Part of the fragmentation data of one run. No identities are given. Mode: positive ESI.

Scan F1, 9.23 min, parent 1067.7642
553.381	100%
313.180	60%
554.380	59%
537.395	31%
555.387	18%
551.405	17%
143.019	13%
314.182	12%
556.393	9%
551.370	9%
315.178	8%
574.301	8%
263.195	8%
442.879	8%
664.582	8%
375.162	7%
554.328	7%
111.123	7%

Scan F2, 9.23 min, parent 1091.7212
577.332	100%
579.331	51%
409.145	31%
578.333	31%
240.957	25%
580.333	15%
411.144	12%
410.147	10%
242.953	8%
579.423	6%
537.380	5%
329.216	5%
581.337	5%
412.143	4%

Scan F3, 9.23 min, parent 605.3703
537.393	100%
538.398	28%
192.165	22%
120.095	20%
268.943	20%
425.088	18%
204.978	18%
238.994	17%
539.400	17%
542.829	17%
170.986	16%
252.968	16%
68.014	15%
102.907	15%
441.105	15%
441.218	15%
183.052	15%
231.000	15%

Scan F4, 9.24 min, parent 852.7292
143.016	100%
101.056	23%
144.026	22%
336.881	21%
330.213	21%
537.376	20%
135.114	20%
161.028	19%
259.166	19%
329.203	19%
203.096	19%
163.025	18%
304.308	17%
338.341	17%
337.100	16%
571.371	16%
808.971	16%
329.109	15%

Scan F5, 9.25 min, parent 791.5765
450.290	100%
534.384	98%
366.196	78%
403.177	75%
385.173	64%
534.891	64%
216.980	45%
731.396	43%
450.789	42%
535.877	42%
235.001	38%
535.381	36%
451.294	31%
386.176	31%
314.213	30%
366.689	29%
535.112	29%
331.108	28%

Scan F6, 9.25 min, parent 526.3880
405.212	100%
237.026	81%
201.004	80%
219.018	73%
202.009	58%
220.018	51%
387.226	47%
387.197	42%
238.032	35%
407.207	35%
159.012	34%
182.048	33%
369.880	33%
524.830	33%
128.983	32%
182.995	31%
303.714	31%
369.186	30%

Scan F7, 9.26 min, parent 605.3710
537.393	100%
538.399	64%
234.965	54%
385.182	34%
178.948	32%
180.942	31%
162.930	27%
245.012	27%
397.776	27%
603.385	27%
439.126	27%
131.929	26%
206.972	24%
253.972	24%
337.795	24%
218.974	24%
285.901	24%
385.155	24%

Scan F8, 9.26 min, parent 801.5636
458.294	100%
543.871	72%
374.200	71%
331.100	58%
164.931	56%
542.883	52%
749.349	52%
544.860	47%
509.144	44%
544.370	44%
541.886	41%
538.394	40%
542.376	38%
543.372	37%
291.083	35%
678.337	35%
330.131	35%
677.331	33%

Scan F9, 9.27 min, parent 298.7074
144.962	100%
216.984	55%
126.951	49%
128.986	47%
234.992	41%
162.973	37%
198.972	35%
111.978	33%
201.004	28%
219.014	26%
110.973	23%
140.916	22%
225.147	20%
130.980	20%
243.165	19%
146.997	16%
157.165	15%
128.946	15%

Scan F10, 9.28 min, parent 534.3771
385.172	100%
216.984	74%
403.186	46%
234.997	37%
162.974	30%
386.170	28%
144.964	27%
143.016	26%
218.982	17%
235.997	16%
395.018	12%
198.972	12%
144.024	12%
133.032	11%
198.008	11%
369.198	9%
253.004	9%
145.014	9%

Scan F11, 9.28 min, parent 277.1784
216.981	100%
144.961	74%
85.992	35%
247.120	35%
74.026	33%
130.943	33%
178.905	32%
241.146	32%
90.080	31%
127.956	31%
180.978	29%
168.904	28%
170.959	28%
202.900	28%
124.948	28%
126.951	28%
234.996	28%
262.138	28%

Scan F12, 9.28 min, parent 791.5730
534.388	100%
534.886	73%
450.289	67%
385.168	63%
216.984	45%
403.176	43%
450.794	43%
535.384	34%
731.392	28%
535.888	28%
366.199	25%
234.995	21%
451.286	20%
386.173	19%
659.362	17%
732.395	17%
253.006	14%
144.961	14%

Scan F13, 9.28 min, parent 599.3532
385.170	100%
234.992	96%
216.982	82%
144.962	63%
403.182	62%
386.166	30%
405.181	26%
253.004	22%
387.177	21%
198.968	21%
199.985	19%
389.153	18%
243.170	17%
180.985	15%
203.027	13%
226.161	13%
220.019	13%
404.183	13%

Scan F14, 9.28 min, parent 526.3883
201.005	100%
405.211	73%
219.020	72%
369.201	54%
237.030	50%
387.205	49%
407.206	42%
202.012	41%
406.220	37%
203.003	34%
351.338	32%
459.213	32%
475.207	31%
220.021	31%
221.033	31%
406.256	30%
189.024	30%
149.937	29%

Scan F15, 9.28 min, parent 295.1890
126.951	100%
144.962	66%
162.973	51%
234.996	50%
198.971	45%
216.983	41%
180.980	37%
158.921	33%
110.972	30%
214.911	30%
253.008	28%
193.943	25%
104.002	21%
150.132	21%
203.882	20%
219.022	20%
225.141	20%
87.111	20%

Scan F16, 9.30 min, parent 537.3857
216.983	100%
234.994	72%
385.169	65%
403.177	47%
144.963	46%
198.974	37%
126.951	34%
110.976	31%
162.973	31%
253.002	29%
200.970	27%
218.983	18%
369.204	18%
123.119	15%
214.920	15%
180.988	14%
235.997	14%
386.177	14%

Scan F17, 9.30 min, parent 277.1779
198.970	100%
234.999	93%
126.954	92%
110.973	77%
158.928	69%
216.987	64%
156.888	59%
182.987	47%
145.877	45%
144.958	44%
132.973	43%
121.092	42%
152.945	42%
181.954	42%
140.914	41%
156.998	40%
169.078	40%
180.973	40%

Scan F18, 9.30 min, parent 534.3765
216.982	100%
234.994	90%
385.172	74%
144.960	58%
403.181	48%
253.003	33%
386.176	28%
217.986	28%
198.974	27%
180.984	27%
214.916	26%
162.973	24%
143.013	19%
404.184	19%
104.997	17%
383.871	17%
280.872	16%
182.987	16%

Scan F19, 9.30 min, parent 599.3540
216.984	100%
403.179	84%
385.170	83%
234.994	77%
198.974	33%
404.183	33%
386.175	32%
144.962	30%
253.004	30%
243.161	22%
162.971	22%
217.988	16%
164.973	16%
110.977	16%
180.981	15%
324.227	14%
214.914	13%
126.951	11%

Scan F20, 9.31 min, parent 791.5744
534.383	100%
534.887	78%
450.289	73%
450.791	69%
385.168	64%
366.197	39%
535.375	38%
386.176	34%
216.982	31%
366.699	28%
236.003	28%
732.397	26%
403.175	24%
599.349	23%
535.881	21%
451.285	20%
282.101	18%
217.983	18%

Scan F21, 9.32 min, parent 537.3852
216.984	100%
234.994	82%
385.170	60%
144.962	56%
162.974	40%
126.952	39%
214.915	37%
403.187	31%
198.972	22%
404.181	20%
218.979	19%
199.981	18%
180.985	18%
387.171	18%
236.001	15%
386.176	15%
158.932	13%
369.207	13%

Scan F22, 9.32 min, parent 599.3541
385.171	100%
216.985	64%
234.995	64%
403.178	36%
198.973	33%
144.962	27%
253.004	22%
386.168	22%
162.973	18%
404.185	16%
225.150	14%
236.990	13%
243.159	12%
177.183	11%
126.951	11%
460.937	10%
56.962	10%
75.981	9%

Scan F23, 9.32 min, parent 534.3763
216.983	100%
385.171	54%
234.994	44%
162.977	22%
403.185	21%
386.173	15%
214.924	10%
235.994	10%
219.011	10%
218.985	10%
65.083	9%
256.855	9%
390.010	9%
253.005	9%
384.730	9%
237.007	8%
158.929	8%
161.023	8%

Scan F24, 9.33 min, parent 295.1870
216.982	100%
140.917	68%
158.925	66%
144.961	62%
126.953	61%
162.971	44%
234.991	40%
214.918	38%
176.939	35%
180.981	35%
170.929	30%
198.975	29%
250.946	29%
181.062	27%
157.842	25%
225.148	25%
117.071	24%
146.998	24%

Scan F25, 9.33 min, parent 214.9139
112.922	100%
158.922	56%
132.941	55%
125.985	52%
183.092	51%
201.132	51%
77.956	50%
96.925	49%
154.940	47%
200.887	44%
132.907	42%
130.075	41%
185.082	40%
158.082	38%
122.037	36%
134.006	32%
118.920	31%
145.892	30%

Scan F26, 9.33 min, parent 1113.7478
599.364	100%
385.171	67%
600.369	56%
403.178	31%
386.161	15%
577.348	11%
441.114	11%
599.192	11%
235.924	10%
371.187	9%
433.394	9%
365.126	9%
54.973	9%
92.040	9%
232.929	9%
140.922	8%
186.923	8%
434.202	8%

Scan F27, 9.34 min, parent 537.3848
537.390	100%
216.982	32%
234.992	31%
385.170	21%
144.961	19%
253.002	15%
214.915	15%
369.198	11%
126.951	10%
235.996	10%
385.235	10%
404.189	10%
387.146	10%
236.996	10%
386.176	10%
403.176	9%
232.929	9%
353.854	8%

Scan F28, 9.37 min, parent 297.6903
198.973	100%
216.982	67%
144.963	55%
128.983	52%
234.989	47%
110.974	45%
126.954	45%
200.999	41%
253.011	32%
158.929	31%
140.918	30%
165.904	30%
117.157	28%
50.032	28%
147.009	26%
162.972	26%
148.956	25%
218.893	25%

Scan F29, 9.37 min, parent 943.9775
748.425	100%
749.149	69%
775.499	66%
545.294	62%
910.010	60%
217.124	56%
217.984	56%
405.161	56%
734.658	55%
385.151	53%
589.153	52%
315.141	48%
385.209	48%
791.858	48%
250.944	47%
217.015	45%
625.719	44%
186.920	43%

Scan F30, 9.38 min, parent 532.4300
104.999	100%
143.016	83%
158.932	83%
215.926	77%
89.117	76%
292.835	74%
385.183	72%
353.146	71%
420.835	67%
446.737	64%
116.951	63%
321.376	63%
325.726	63%
157.962	62%
187.094	60%
383.266	60%
441.991	60%
234.996	59%

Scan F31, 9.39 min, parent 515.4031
143.017	100%
444.036	32%
433.099	31%
133.031	29%
428.732	28%
214.922	27%
449.798	26%
106.999	25%
327.277	25%
385.174	25%
109.103	25%
144.968	24%
176.941	22%
313.892	21%
443.273	21%
115.021	21%
145.013	20%
256.931	20%

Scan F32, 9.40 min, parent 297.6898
144.960	100%
216.983	53%
158.924	50%
277.046	37%
284.006	37%
110.972	35%
157.890	34%
170.876	34%
128.945	34%
129.993	34%
162.973	34%
203.011	32%
289.862	32%
255.214	31%
110.999	30%
241.001	30%
140.993	30%
198.972	30%

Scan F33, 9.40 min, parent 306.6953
132.937	100%
207.161	58%
198.972	54%
187.007	50%
196.108	50%
154.947	49%
186.953	49%
258.935	49%
128.983	48%
160.938	48%
193.851	47%
221.857	47%
305.159	47%
71.876	46%
232.946	46%
178.950	45%
230.876	45%
145.052	44%

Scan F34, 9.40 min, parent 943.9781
537.386	100%
827.107	47%
598.821	36%
719.321	36%
595.460	35%
778.534	34%
433.202	34%
637.213	34%
834.583	34%
302.816	33%
602.372	33%
900.166	33%
930.940	33%
433.327	32%
202.019	31%
480.829	31%
541.323	31%
302.900	30%

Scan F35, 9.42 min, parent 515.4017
115.017	100%
143.013	71%
97.058	47%
402.797	46%
89.008	45%
458.355	45%
152.948	44%
315.714	43%
329.744	43%
144.023	40%
217.940	40%
403.772	40%
354.318	37%
179.002	36%
61.938	35%
238.994	35%
307.116	35%
486.173	35%

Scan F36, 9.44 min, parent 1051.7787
537.393	100%
538.391	58%
539.400	19%
441.293	8%
859.700	7%
923.267	7%
758.592	7%
775.743	6%
257.183	6%
786.953	6%
330.854	6%
129.060	6%
583.769	6%
408.184	6%
129.048	5%
506.879	5%
507.301	5%
484.791	5%

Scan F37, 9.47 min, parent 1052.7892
537.393	100%
538.396	34%
539.390	15%
229.134	12%
809.836	11%
877.026	10%
207.765	9%
252.964	9%
534.670	9%
858.667	9%
805.655	9%
432.866	8%
135.070	8%
301.871	8%
943.985	8%
132.907	8%
401.384	8%
412.247	8%

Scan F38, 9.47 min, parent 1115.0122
194.034	100%
196.032	93%
801.902	22%
192.019	21%
195.033	20%
140.962	20%
384.736	19%
892.424	19%
550.862	19%
211.998	17%
826.231	16%
919.852	16%
46.016	15%
553.256	15%
197.034	15%
872.975	15%
790.564	14%
94.993	14%

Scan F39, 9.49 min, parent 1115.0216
194.034	100%
196.032	56%
195.031	19%
163.890	15%
143.169	15%
197.034	14%
936.809	14%
874.459	14%
288.897	13%
161.884	12%
164.794	12%
672.905	11%
189.125	11%
555.769	11%
204.027	11%
46.965	10%
202.014	10%
199.099	10%

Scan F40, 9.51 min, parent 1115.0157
194.034	100%
196.033	40%
195.114	17%
195.041	14%
645.313	13%
164.963	13%
527.067	13%
197.036	12%
192.017	11%
922.023	11%
176.022	11%
190.768	11%
604.049	10%
371.371	10%
878.620	10%
168.931	9%
755.050	9%
998.827	9%

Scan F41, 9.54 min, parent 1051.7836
537.398	100%
944.013	62%
106.026	50%
384.456	46%
129.052	43%
775.250	43%
798.633	42%
777.668	38%
537.288	37%
944.061	36%
136.076	35%
875.495	35%
935.944	33%
920.832	30%
1022.479	30%
538.437	29%
538.381	28%
533.056	26%

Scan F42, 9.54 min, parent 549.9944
115.957	100%
210.876	38%
283.185	38%
376.876	37%
507.350	36%
478.793	34%
544.221	33%
328.783	31%
460.309	31%
371.344	30%
116.960	29%
380.346	29%
278.954	28%
119.955	26%
225.082	26%
413.853	26%
229.912	25%
545.950	25%

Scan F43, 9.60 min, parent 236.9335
165.900	100%
178.922	75%
183.909	74%
156.898	67%
170.928	49%
181.069	49%
185.925	48%
196.914	46%
166.931	44%
137.960	43%
149.910	43%
166.906	43%
177.912	43%
194.956	42%
198.961	42%
150.913	40%
169.928	40%
168.918	37%

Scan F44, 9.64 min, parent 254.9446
167.915	100%
185.925	71%
140.918	55%
173.132	50%
101.948	48%
205.032	48%
192.883	46%
130.905	44%
165.894	44%
169.993	44%
184.906	43%
166.937	42%
183.912	42%
148.942	41%
234.956	38%
96.937	37%
120.951	37%
177.912	37%

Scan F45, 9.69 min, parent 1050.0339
129.051	100%
814.949	31%
727.613	29%
128.067	28%
129.105	28%
896.598	28%
107.963	23%
913.532	22%
252.908	22%
727.678	21%
132.911	20%
878.354	20%
801.848	20%
767.588	19%
922.020	18%
235.160	17%
976.894	17%
347.250	17%

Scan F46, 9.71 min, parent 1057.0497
943.988	100%
717.635	50%
543.571	49%
114.990	47%
87.867	45%
679.120	41%
165.999	40%
932.155	40%
138.054	39%
133.978	33%
683.188	32%
459.809	31%
802.378	29%
980.437	27%
677.622	26%
945.009	26%
923.830	25%
925.652	14%

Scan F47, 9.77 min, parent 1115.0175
194.033	100%
196.032	52%
339.795	36%
195.037	22%
202.015	22%
199.136	22%
178.027	21%
222.991	21%
885.009	21%
189.092	20%
881.555	20%
539.912	18%
922.023	17%
811.940	16%
902.246	15%
197.035	15%
845.510	15%
176.014	14%

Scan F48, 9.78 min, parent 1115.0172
194.034	100%
193.863	23%
178.016	22%
809.753	22%
846.529	21%
250.165	19%
789.732	19%
196.066	18%
192.005	18%
301.139	18%
686.438	18%
879.682	16%
160.978	16%
327.940	16%
1001.950	16%
196.031	15%
175.914	15%
195.952	14%

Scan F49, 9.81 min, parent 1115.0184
194.035	100%
196.034	35%
582.823	33%
181.048	20%
602.930	18%
687.742	18%
204.033	18%
193.960	18%
202.008	18%
908.864	17%
195.039	17%
687.972	14%
148.973	14%
193.860	13%
654.701	13%
688.594	13%
996.847	13%
1072.243	12%

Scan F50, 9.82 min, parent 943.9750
613.808	100%
495.198	93%
236.162	91%
922.009	82%
785.107	79%
183.054	77%
516.958	70%
474.288	68%
548.707	66%
577.707	66%
433.911	61%
531.789	61%
668.632	61%
655.170	59%
742.621	59%
48.023	57%
670.775	55%
711.825	54%

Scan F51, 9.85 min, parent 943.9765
943.987	100%
923.020	53%
209.191	44%
416.811	42%
752.788	41%
353.412	37%
780.602	37%
620.369	36%
858.634	36%
501.178	35%
648.614	34%
641.023	33%
702.388	33%
924.018	31%
857.590	30%
781.124	28%
614.671	27%
655.684	27%

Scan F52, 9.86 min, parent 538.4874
377.467	100%
504.749	97%
235.175	94%
451.482	87%
339.986	84%
388.278	76%
371.804	71%
386.474	71%
319.930	69%
209.966	68%
351.787	66%
416.831	66%
384.921	65%
475.333	63%
167.939	61%
144.104	60%
368.889	60%
379.799	60%

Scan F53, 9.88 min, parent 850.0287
808.004	100%
675.975	66%
658.832	57%
609.869	55%
711.649	50%
646.876	49%
629.839	44%
664.679	44%
541.842	40%
746.738	39%
808.987	38%
559.266	35%
586.735	35%
673.204	35%
564.715	33%
789.977	33%
558.814	32%
657.239	32%

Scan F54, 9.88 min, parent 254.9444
183.907	100%
203.842	58%
208.920	51%
98.998	49%
168.923	49%
143.877	48%
160.910	47%
160.961	46%
203.918	46%
184.912	44%
238.923	43%
185.125	41%
150.913	38%
185.901	38%
217.928	38%
232.849	38%
204.941	37%
169.925	36%

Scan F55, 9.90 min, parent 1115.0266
194.034	100%
196.031	76%
175.998	48%
181.979	47%
162.972	41%
939.638	40%
829.966	39%
848.573	39%
132.969	38%
160.897	38%
144.932	37%
245.914	37%
165.013	36%
194.073	36%
176.022	35%
943.987	34%
271.045	33%
189.240	32%

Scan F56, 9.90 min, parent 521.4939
431.907	100%
381.293	89%
228.078	86%
348.988	86%
150.964	84%
220.995	84%
431.973	84%
406.100	80%
341.945	79%
342.795	79%
287.893	73%
407.408	73%
363.276	70%
394.322	70%
117.071	66%
324.872	66%
386.985	66%
433.936	66%

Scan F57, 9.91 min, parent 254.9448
198.935	100%
199.920	92%
165.899	88%
234.937	85%
163.957	75%
168.926	64%
252.971	64%
194.911	61%
177.907	60%
186.947	60%
138.038	58%
167.923	58%
180.917	58%
216.936	58%
218.946	57%
166.071	56%
185.917	54%
183.911	50%

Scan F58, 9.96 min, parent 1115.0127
194.030	100%
196.031	73%
114.099	46%
553.768	41%
148.961	34%
804.268	33%
813.637	30%
178.029	27%
547.887	25%
1025.511	25%
194.073	24%
680.989	23%
919.504	22%
587.836	20%
788.792	19%
971.788	19%
914.875	16%
195.120	15%

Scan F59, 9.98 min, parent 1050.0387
114.104	100%
129.050	90%
130.152	47%
1032.068	41%
957.662	40%
784.672	35%
803.980	35%
1005.955	35%
129.085	34%
477.736	34%
537.394	34%
943.951	34%
933.487	32%
453.947	29%
727.614	29%
944.007	29%
930.934	27%
688.432	26%

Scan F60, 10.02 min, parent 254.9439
185.921	100%
178.913	77%
198.927	68%
216.959	64%
202.868	57%
183.907	55%
120.906	53%
234.939	51%
186.941	44%
201.923	44%
151.021	41%
184.903	40%
208.920	40%
149.908	39%
237.847	35%
216.921	34%
180.919	33%
195.798	33%

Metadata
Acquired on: maXis
Run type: standard
Dose: 10 µM
Extract: methanol
Title: NIH Pharmacologically Active Library
